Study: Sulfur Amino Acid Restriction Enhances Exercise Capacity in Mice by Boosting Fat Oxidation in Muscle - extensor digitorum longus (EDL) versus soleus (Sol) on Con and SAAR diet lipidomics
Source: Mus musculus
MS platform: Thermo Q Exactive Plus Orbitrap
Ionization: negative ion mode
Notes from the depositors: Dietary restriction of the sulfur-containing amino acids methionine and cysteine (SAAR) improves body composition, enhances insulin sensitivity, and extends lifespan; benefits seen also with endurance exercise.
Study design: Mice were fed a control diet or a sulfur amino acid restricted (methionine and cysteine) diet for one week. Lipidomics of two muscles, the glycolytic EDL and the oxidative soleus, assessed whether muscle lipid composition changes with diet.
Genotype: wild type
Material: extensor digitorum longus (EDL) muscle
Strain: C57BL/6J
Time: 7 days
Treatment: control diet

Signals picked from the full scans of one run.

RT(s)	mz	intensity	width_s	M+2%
953	599.529	1.6e6	11	-
953	675.477	1.1e6	10	40
953	860.639	1.1e6	14	-
954	751.575	2.5e6	38	16
954	825.604	1.2e6	10	22
956	651.521	6.0e6	11	10
956	675.522	1.4e6	10	-
957	778.574	2.3e6	11	22
959	675.667	1.3e6	11	15
960	725.536	3.8e6	10	-
961	842.674	3.8e6	10	-
961	818.629	1.7e6	10	40
963	802.576	4.0e6	11	-
963	836.640	1.7e6	11	39
963	874.709	9.8e5	10	-
963	800.661	9.7e5	10	15
964	868.689	1.0e7	11	17
964	860.688	4.5e6	11	10
964	844.645	4.2e6	11	43
964	701.537	3.9e6	10	14
964	871.663	1.7e6	10	-
964	493.499	1.5e6	13	6
964	950.693	1.1e6	11	17
966	677.537	6.5e6	11	11
966	859.692	4.3e6	11	-
967	707.668	2.0e6	13	12
970	395.390	4.1e6	11	4
970	872.685	3.3e6	10	12
970	848.640	1.8e6	10	35
970	812.662	9.2e5	10	15
974	844.689	1.0e6	11	14
975	727.637	1.4e7	13	13
975	627.522	8.0e6	10	10
975	652.589	2.9e6	11	10
975	730.612	2.2e6	13	13
975	671.529	1.5e6	10	9
975	703.593	1.3e6	11	34
975	603.477	1.2e6	10	33
975	507.515	9.7e5	20	-
981	856.690	1.6e6	10	19
983	697.545	1.0e6	8	-
984	653.537	9.8e6	10	11
984	629.493	1.1e6	10	30
984	776.418	1.0e6	11	11
985	849.664	1.5e6	13	50
985	955.710	1.1e6	11	21
985	678.605	1.0e6	14	9
987	873.708	1.2e7	11	16
988	683.527	2.0e6	11	-
990	886.699	2.3e7	10	17
990	862.656	1.0e7	11	42
990	826.677	5.8e6	11	17
990	889.673	4.0e6	10	16
990	968.702	2.4e6	11	19
992	704.621	3.7e6	11	14
994	409.405	2.2e6	17	5
995	766.377	6.5e6	11	9
995	679.553	5.7e6	11	9
995	727.553	4.3e6	8	-
995	769.351	1.6e6	14	10
996	651.605	7.6e6	11	12
999	703.553	7.5e6	11	-
999	717.714	1.0e6	10	16
1001	870.705	1.5e7	10	17
1001	846.661	6.7e6	11	41
1001	873.679	2.6e6	8	14
1001	902.686	1.9e6	13	18
1001	952.708	1.4e6	10	21
1001	810.681	1.2e6	10	15
1004	889.718	1.5e6	10	-
1004	864.671	1.3e6	10	40
1005	729.569	9.2e5	10	10
1006	692.621	1.2e6	15	11
1008	683.196	2.9e6	10	67
1010	535.546	1.1e6	35	9
1012	705.565	9.5e5	22	-
1013	755.668	2.2e6	13	13
1013	873.724	1.2e6	8	-
1013	848.677	1.0e6	8	-
1015	680.621	1.4e7	11	12
1015	656.577	1.2e6	10	34
1015	620.599	9.2e5	10	-
1016	423.421	2.4e6	11	4
1018	683.596	2.3e6	11	19
1019	706.637	2.7e7	10	12
1019	682.592	2.6e6	10	-
1019	655.553	2.3e6	11	9
1019	709.611	2.2e6	10	11
1019	646.614	1.6e6	10	10
1024	681.569	1.4e6	11	-
1024	804.449	1.0e6	11	14
1026	917.708	1.8e6	15	-
1029	711.558	9.3e5	10	-
1034	794.409	1.1e7	11	10
1034	694.637	9.9e6	10	13
1034	745.455	1.6e6	10	25
1034	797.382	1.6e6	11	10
1037	930.717	3.4e6	11	19
1037	943.725	2.8e6	14	-
1037	437.437	2.3e6	15	4
1044	828.650	1.5e6	10	14
1045	623.610	1.0e6	10	12
1048	969.740	2.7e6	14	-
1048	762.634	1.0e6	144	-
1050	919.725	3.0e6	13	-
1051	708.652	1.6e7	10	12
1051	684.609	1.3e6	10	33
1051	711.627	9.5e5	10	14
1052	648.629	9.5e5	10	-
1055	760.630	2.1e7	145	-
1055	743.632	2.1e7	155	13
1055	739.658	6.3e6	151	-
1055	683.584	2.2e6	10	7
1058	945.741	6.5e6	14	-
1058	921.695	1.7e6	14	-
1058	451.452	1.5e6	11	-
1061	759.626	4.0e7	147	-
1061	724.667	1.4e6	151	-
1061	741.616	9.9e5	155	-
1062	740.661	3.1e6	149	-
1065	723.663	3.0e6	154	-
1066	971.756	6.1e6	14	-
1066	947.711	1.8e6	13	61
1068	722.669	9.8e5	11	-
1069	822.440	1.3e7	11	11
1069	825.413	1.0e6	11	12
1073	921.740	1.7e6	13	18
1073	795.630	1.3e6	10	19
1076	465.468	1.8e6	17	6
1079	947.756	6.1e6	11	19
1079	923.711	1.6e6	13	48
1083	973.772	6.1e6	13	24
1085	949.727	1.7e6	13	66
1094	479.484	1.0e6	11	-
1100	853.444	1.0e6	11	18
1101	850.472	9.4e6	13	14
1110	493.499	1.3e6	15	7
1117	793.614	9.4e5	8	-
1118	794.622	3.5e6	11	17
1129	878.503	6.7e6	13	14
1139	521.530	1.1e6	15	-
1143	311.169	3.7e6	128	-
1143	325.185	3.5e6	127	-
1143	339.200	2.7e6	138	-
1143	297.153	1.8e6	128	-
1143	411.158	9.9e5	78	-
1147	885.676	1.7e6	10	48
1149	909.676	9.5e5	13	-
1153	906.534	3.0e6	11	14
1154	911.691	1.7e6	11	48
1156	935.691	1.2e6	11	-
1157	861.676	2.3e6	10	33
1164	887.691	3.2e6	10	46
1170	913.707	2.9e6	10	47
1174	863.691	9.6e5	10	45
1179	889.707	2.0e6	11	47
1181	913.751	1.0e6	10	22
1186	939.766	1.5e6	11	23
1188	915.722	2.6e6	11	47
1199	891.722	1.5e6	10	46
1199	242.176	1.2e6	70	-
1199	915.766	1.1e6	10	18
1203	465.307	2.2e6	39	-
1206	941.782	1.4e6	11	20
1209	917.738	2.9e6	13	48
1212	944.757	1.1e6	11	26
1219	893.738	1.5e6	11	46
1227	919.753	2.7e6	14	49
1231	946.773	1.3e6	13	32
1232	945.769	1.2e6	10	-
1248	921.769	9.0e5	10	46
